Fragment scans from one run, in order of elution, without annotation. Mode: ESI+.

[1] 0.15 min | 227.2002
227.199 (999), 209.163 (54), 100.111 (43), 199.110 (31), 199.074 (29), 67.942 (20), 198.789 (19), 114.133 (18), 125.834 (17), 52.017 (14)

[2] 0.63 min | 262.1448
262.142 (999), 244.132 (10), 244.095 (9), 216.100 (6)

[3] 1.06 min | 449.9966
265.039 (999), 221.049 (559), 59.060 (230), 449.996 (187), 264.030 (85), 220.041 (56), 188.069 (55), 432.133 (49), 187.106 (45), 432.093 (42)

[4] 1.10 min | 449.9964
265.039 (999), 221.049 (555), 449.997 (195), 59.060 (194), 264.031 (68), 432.140 (51), 188.069 (45), 220.042 (42), 192.047 (32), 187.107 (29)

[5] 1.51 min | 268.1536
268.153 (999), 250.106 (97), 250.070 (25), 250.140 (13), 157.097 (11), 232.095 (10), 222.075 (10), 224.117 (10), 194.080 (9), 222.113 (8)

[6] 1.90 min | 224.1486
206.079 (999), 178.085 (405), 206.115 (404), 97.052 (399), 196.096 (301), 206.043 (205), 164.106 (187), 206.153 (138), 164.069 (136), 162.054 (133)

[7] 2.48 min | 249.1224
231.111 (999), 249.122 (778)

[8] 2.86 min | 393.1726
393.168 (999), 375.153 (12), 347.166 (8), 375.113 (6), 335.163 (6)

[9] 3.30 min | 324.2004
306.133 (999), 210.167 (676), 306.097 (376), 209.163 (360), 292.113 (326), 278.138 (220), 211.170 (215), 194.117 (203), 278.100 (196), 274.105 (191)

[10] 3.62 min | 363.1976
363.197 (999), 345.144 (6)

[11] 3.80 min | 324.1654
324.165 (999), 291.982 (18), 306.205 (18), 306.132 (11), 306.095 (8), 292.115 (8), 292.141 (6), 194.117 (6), 124.075 (6), 197.104 (6)

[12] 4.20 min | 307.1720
185.136 (999), 307.172 (738), 186.139 (84)

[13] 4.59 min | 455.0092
436.129 (999), 436.182 (925), 138.090 (892), 220.952 (812), 341.092 (783), 437.186 (778), 319.811 (778), 155.872 (771), 181.831 (762), 240.228 (761)

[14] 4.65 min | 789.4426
789.440 (999), 789.563 (31), 789.620 (31)

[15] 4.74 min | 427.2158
395.127 (999), 409.133 (990), 169.095 (914), 383.156 (762), 241.066 (726), 365.146 (715), 199.042 (651), 314.204 (648), 238.178 (609), 203.107 (597)

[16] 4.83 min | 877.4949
877.492 (999)

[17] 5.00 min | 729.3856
729.383 (999), 729.544 (30), 729.495 (30)

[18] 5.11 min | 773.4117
773.409 (999)

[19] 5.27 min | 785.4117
785.412 (999), 184.073 (109), 293.803 (76), 153.081 (64), 205.078 (53), 107.102 (50), 285.305 (50), 133.085 (48), 87.957 (47), 463.405 (46)

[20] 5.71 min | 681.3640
681.362 (999)

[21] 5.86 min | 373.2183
373.217 (999), 225.203 (21), 341.250 (16), 257.173 (11), 355.267 (11), 224.200 (9), 323.239 (6), 153.146 (5), 309.222 (5)

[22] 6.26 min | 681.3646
681.362 (999), 457.257 (8)

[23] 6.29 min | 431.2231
431.220 (999), 413.194 (29), 413.150 (16), 371.187 (14), 353.173 (14), 236.117 (13), 234.111 (13), 235.113 (13), 371.144 (13), 399.140 (13)

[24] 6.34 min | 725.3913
725.388 (999), 344.244 (7)

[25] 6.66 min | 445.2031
445.200 (999), 445.278 (212), 444.303 (6)

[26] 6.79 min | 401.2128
401.212 (999)

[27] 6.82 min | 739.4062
739.404 (999), 156.101 (6)

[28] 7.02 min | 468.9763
468.975 (999), 174.067 (122), 169.012 (55), 175.074 (48), 186.015 (17), 342.071 (13), 300.970 (12), 326.949 (11), 324.061 (6), 176.078 (5)

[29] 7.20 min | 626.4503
609.442 (999), 626.449 (760), 610.443 (447), 608.439 (330), 150.127 (91)

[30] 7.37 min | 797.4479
797.445 (999)

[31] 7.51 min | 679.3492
679.346 (999), 184.072 (151), 104.106 (29), 491.240 (9), 86.096 (6)

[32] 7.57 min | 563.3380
563.335 (999), 435.233 (62), 184.073 (43), 545.245 (35), 99.044 (33), 121.100 (31), 140.143 (31), 519.216 (31), 167.070 (30), 201.163 (29)

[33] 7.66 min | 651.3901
651.393 (999), 121.100 (60), 109.064 (49), 275.201 (40), 212.766 (39), 107.085 (38), 104.123 (38), 513.755 (38), 414.184 (37), 204.182 (37)

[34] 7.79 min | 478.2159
112.111 (999), 350.303 (383), 478.214 (109), 238.215 (86), 351.306 (78), 113.114 (59), 332.293 (38)

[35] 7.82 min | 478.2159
112.111 (999), 350.303 (493), 478.212 (143), 238.215 (81), 332.293 (51)

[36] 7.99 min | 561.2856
561.285 (999), 143.117 (15)

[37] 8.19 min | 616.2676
488.355 (999), 470.345 (216), 236.147 (32)

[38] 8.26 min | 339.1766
339.172 (999), 321.184 (52), 250.188 (47), 90.055 (44), 279.138 (44), 279.173 (39), 279.101 (36), 197.078 (33), 265.159 (32), 293.154 (31)

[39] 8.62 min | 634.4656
616.453 (999), 634.456 (956), 197.152 (719), 161.131 (684), 88.038 (599), 478.348 (502), 179.142 (501), 391.319 (462), 617.457 (445), 598.444 (393)

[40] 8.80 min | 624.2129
184.072 (999), 104.106 (315), 337.273 (58), 251.186 (34)

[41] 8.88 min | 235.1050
235.105 (999), 151.038 (568), 111.053 (222), 152.041 (23)

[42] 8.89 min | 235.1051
235.105 (999), 151.038 (464), 111.053 (173), 152.041 (12)

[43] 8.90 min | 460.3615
460.360 (999), 285.240 (8)

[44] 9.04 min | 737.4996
737.498 (999), 184.072 (11)

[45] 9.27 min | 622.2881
524.310 (999), 525.313 (296), 622.286 (265), 506.300 (150), 604.276 (72), 507.303 (54), 156.101 (50), 432.263 (38), 488.284 (36), 605.279 (30)

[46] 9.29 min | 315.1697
315.169 (999), 170.085 (712), 154.108 (373), 171.088 (51), 186.164 (33), 153.102 (32), 114.961 (28), 155.111 (25), 181.086 (18), 116.973 (15)

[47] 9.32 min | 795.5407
795.538 (999), 184.072 (14)

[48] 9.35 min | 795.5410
795.539 (999), 184.072 (29), 206.483 (10)

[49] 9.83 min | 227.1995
227.083 (999), 227.199 (650), 226.077 (136), 227.176 (120), 227.142 (43), 227.104 (37)

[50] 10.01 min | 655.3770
655.375 (999), 575.409 (848), 455.162 (563), 576.413 (282), 513.373 (114), 456.166 (106), 637.364 (79), 367.111 (59), 411.137 (49), 577.415 (40)

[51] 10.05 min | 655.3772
655.374 (999), 575.409 (835), 455.162 (542), 576.412 (280), 513.372 (114), 456.165 (94), 637.364 (79), 367.110 (63), 411.137 (48), 514.376 (36)

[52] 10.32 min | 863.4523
863.448 (999), 737.383 (30), 738.373 (15), 365.153 (10), 694.389 (9), 214.158 (7), 620.977 (7), 776.634 (6), 160.942 (6), 693.387 (6)

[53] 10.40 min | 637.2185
509.305 (999), 184.072 (216), 477.281 (185), 335.215 (124), 109.100 (108), 71.084 (58), 74.092 (46), 167.068 (46), 109.063 (44), 185.077 (42)

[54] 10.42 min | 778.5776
340.257 (999), 227.174 (937), 326.242 (910), 439.325 (782), 453.341 (428), 184.072 (424), 213.158 (320), 199.179 (268), 411.330 (175), 552.407 (157)

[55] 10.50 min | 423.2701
423.265 (999), 183.061 (384), 405.317 (368), 109.101 (304), 405.269 (292), 69.069 (253), 95.085 (239), 117.054 (233), 157.100 (194), 391.261 (188)

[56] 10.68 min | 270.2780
270.277 (999), 186.185 (21)

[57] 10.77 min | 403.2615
113.095 (999), 263.141 (525), 95.085 (498), 211.147 (235), 261.126 (187), 209.130 (150), 221.094 (81), 305.187 (69), 245.131 (67), 291.174 (66)

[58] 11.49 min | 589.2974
589.295 (999), 469.346 (34), 509.339 (9), 124.999 (7), 470.348 (6)

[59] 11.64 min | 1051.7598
1051.754 (999), 593.086 (22), 591.137 (16), 708.518 (16), 428.048 (16), 430.111 (15), 168.020 (15), 209.853 (15), 99.893 (14), 549.071 (14)

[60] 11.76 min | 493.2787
413.321 (999), 493.285 (591), 152.850 (31), 170.077 (28), 69.889 (26)

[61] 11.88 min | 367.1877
142.938 (999), 367.186 (979), 183.964 (43), 160.949 (39), 97.100 (24)

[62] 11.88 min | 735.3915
735.388 (999), 473.339 (36), 95.865 (24), 509.341 (24), 711.477 (23), 197.230 (23), 136.907 (22), 60.933 (21), 71.085 (21), 451.982 (20)

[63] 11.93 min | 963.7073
963.703 (999), 311.288 (17), 222.853 (13), 73.917 (11), 528.267 (11), 650.368 (11), 118.883 (10), 91.988 (10), 559.951 (10), 513.908 (10)

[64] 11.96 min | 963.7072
963.704 (999), 139.022 (10), 326.237 (10), 815.387 (10), 127.124 (10), 125.836 (10), 571.322 (9), 87.091 (9), 169.124 (9), 816.480 (9)

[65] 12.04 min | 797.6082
797.607 (999), 195.002 (115), 227.198 (54), 228.203 (41), 720.584 (34), 324.273 (26), 714.724 (25), 139.146 (25), 660.549 (24), 73.021 (24)

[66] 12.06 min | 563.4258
563.424 (999), 311.144 (122), 312.147 (11)

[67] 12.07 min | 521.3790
385.176 (999), 521.374 (848), 463.185 (211), 269.098 (141), 93.978 (47), 89.059 (46), 135.975 (41), 443.773 (39), 406.253 (38), 120.854 (38)

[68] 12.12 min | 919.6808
919.677 (999), 615.879 (13), 383.065 (13), 788.605 (12), 663.048 (11), 238.018 (11), 119.908 (11), 245.964 (11), 161.188 (11), 270.014 (11)

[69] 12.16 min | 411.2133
411.213 (999), 142.938 (171), 393.289 (22), 283.257 (16), 114.038 (15), 379.322 (14), 344.848 (14), 156.007 (14), 347.828 (14), 62.999 (14)

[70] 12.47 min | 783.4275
555.217 (999), 783.424 (479), 556.220 (231), 270.984 (115), 273.178 (95), 329.026 (51)

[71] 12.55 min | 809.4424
555.216 (999), 809.437 (788), 581.232 (559), 270.984 (150), 329.025 (93), 299.193 (85), 556.220 (76), 273.179 (58), 582.236 (51), 555.335 (34)

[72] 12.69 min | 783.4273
555.217 (999), 783.424 (442), 556.220 (214), 270.984 (113), 273.178 (81), 329.026 (58), 288.994 (25)

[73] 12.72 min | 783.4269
555.216 (999), 783.422 (463), 556.220 (199), 270.984 (103), 273.178 (93), 329.025 (45), 288.995 (25)

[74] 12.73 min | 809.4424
555.217 (999), 809.439 (696), 581.233 (497), 270.985 (140), 329.025 (100), 299.195 (91), 273.177 (67), 288.994 (41), 230.991 (34), 198.973 (30)

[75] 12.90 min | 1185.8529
1185.846 (999), 404.046 (42), 269.237 (39), 437.358 (38), 229.756 (37), 232.171 (37), 271.902 (36), 1164.069 (36), 75.018 (34), 208.074 (31)

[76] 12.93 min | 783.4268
555.217 (999), 783.424 (476), 270.984 (101), 273.178 (79), 329.025 (55), 556.219 (30)

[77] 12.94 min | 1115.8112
1115.807 (999), 907.901 (39), 710.888 (39), 965.602 (36), 533.034 (34), 60.052 (34), 175.175 (34), 165.004 (34), 210.916 (34), 126.982 (33)

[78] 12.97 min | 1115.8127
1115.805 (999), 99.132 (38), 231.288 (36), 505.344 (36), 83.993 (36), 315.326 (35), 447.455 (35), 315.747 (35), 104.879 (33), 861.469 (32)

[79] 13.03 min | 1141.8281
1141.820 (999), 452.771 (35), 374.048 (34), 954.388 (26), 1095.389 (26), 75.894 (26), 121.126 (25), 94.981 (25), 231.813 (25), 239.978 (25)

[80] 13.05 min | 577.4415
577.441 (999), 325.160 (143), 326.164 (21), 320.224 (11), 405.222 (8), 338.234 (7), 334.234 (6)

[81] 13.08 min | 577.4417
577.441 (999), 325.160 (121), 334.233 (31), 326.163 (16), 335.236 (14), 405.222 (11)

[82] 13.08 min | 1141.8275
1141.823 (999), 152.025 (30), 622.388 (30), 200.908 (25), 1079.594 (24), 467.803 (23), 437.910 (23), 399.272 (22), 962.845 (22), 643.539 (22)

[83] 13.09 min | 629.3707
629.363 (999), 89.059 (52), 88.981 (40), 161.124 (40), 110.093 (39), 54.919 (39), 133.085 (35), 187.858 (34), 116.082 (34), 77.978 (31)

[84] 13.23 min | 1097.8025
1097.796 (999), 773.941 (14), 638.810 (13), 646.093 (13), 1085.296 (13), 123.081 (13), 612.389 (13), 99.078 (13), 536.120 (12), 90.094 (12)

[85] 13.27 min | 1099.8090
1099.804 (999), 625.364 (52), 416.853 (50), 295.039 (48), 1029.276 (48), 155.089 (46), 1049.367 (46), 423.351 (45), 155.074 (43), 69.900 (41)

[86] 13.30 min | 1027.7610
1027.755 (999), 899.124 (18), 725.689 (18), 803.190 (18), 475.831 (17), 860.104 (17), 795.964 (17), 562.935 (16), 356.437 (16), 852.163 (16)

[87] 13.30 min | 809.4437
555.217 (999), 809.437 (999), 581.233 (910), 270.984 (196), 273.178 (126), 329.027 (90), 299.195 (75), 656.232 (43), 497.302 (42), 336.732 (33)

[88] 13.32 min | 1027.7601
1027.755 (999), 125.879 (17), 629.750 (13), 533.101 (13), 488.535 (12), 182.833 (12), 244.173 (12), 545.379 (12), 520.701 (11), 144.051 (11)

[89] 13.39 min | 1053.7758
1053.770 (999), 268.179 (18), 315.794 (15), 275.095 (15), 716.087 (15), 407.849 (15), 741.198 (15), 312.818 (14), 120.833 (14), 52.021 (14)

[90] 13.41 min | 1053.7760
1053.771 (999), 967.467 (14), 218.182 (10), 375.927 (9), 93.868 (9), 351.336 (9), 202.087 (9), 975.489 (9), 266.927 (9), 86.113 (9)

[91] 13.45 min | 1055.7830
1055.777 (999), 655.706 (29), 932.273 (29), 127.128 (29), 149.195 (28), 465.044 (28), 187.900 (27), 559.305 (27), 742.969 (27), 958.845 (27)

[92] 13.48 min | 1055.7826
1055.778 (999), 265.101 (41), 693.434 (37), 964.422 (35), 187.141 (35), 57.963 (35), 94.022 (35), 129.908 (34), 118.910 (34), 698.490 (33)

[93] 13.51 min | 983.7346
983.729 (999), 472.899 (17), 202.869 (16), 241.883 (16), 380.813 (15), 458.075 (15), 129.862 (15), 508.998 (14), 406.722 (14), 572.958 (14)

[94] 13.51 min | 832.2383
355.068 (999), 299.060 (985), 239.094 (674), 359.026 (493), 167.055 (327), 225.042 (246), 285.008 (239), 221.084 (163), 344.975 (155), 415.034 (140)

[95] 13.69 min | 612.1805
357.066 (999), 355.067 (583), 239.094 (502), 356.069 (363), 91.057 (305), 299.061 (304), 301.057 (296), 420.991 (232), 167.055 (205), 285.010 (196)

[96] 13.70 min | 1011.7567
1011.750 (999), 293.087 (26), 538.205 (24), 685.278 (24), 265.851 (23), 233.751 (23), 485.323 (22), 139.841 (22), 256.063 (22), 68.988 (22)

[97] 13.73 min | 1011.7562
1011.751 (999), 109.042 (59), 144.830 (53), 763.077 (52), 671.936 (51), 753.012 (46), 620.626 (45), 804.030 (45), 490.503 (45), 88.915 (44)

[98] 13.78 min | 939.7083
939.704 (999), 199.005 (16), 236.175 (12), 908.603 (11), 716.957 (11), 254.102 (10), 705.470 (10), 865.908 (10), 184.118 (10), 376.011 (10)

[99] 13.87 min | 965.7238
965.719 (999), 409.853 (12), 226.079 (11), 644.681 (11), 391.757 (11), 444.742 (10), 183.160 (10), 657.154 (10), 130.158 (9), 505.597 (9)

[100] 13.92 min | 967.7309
967.726 (999), 890.605 (24), 364.148 (21), 666.192 (20), 263.154 (20), 84.958 (20), 435.781 (19), 420.004 (19), 459.369 (18)

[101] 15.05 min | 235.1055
235.105 (999), 151.038 (445), 111.053 (179), 175.110 (53), 217.121 (52), 175.074 (49), 217.084 (44), 189.125 (38), 207.101 (36), 189.090 (34)

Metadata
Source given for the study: environmental samples
Instrument: LTQ Orbitrap Elite
Run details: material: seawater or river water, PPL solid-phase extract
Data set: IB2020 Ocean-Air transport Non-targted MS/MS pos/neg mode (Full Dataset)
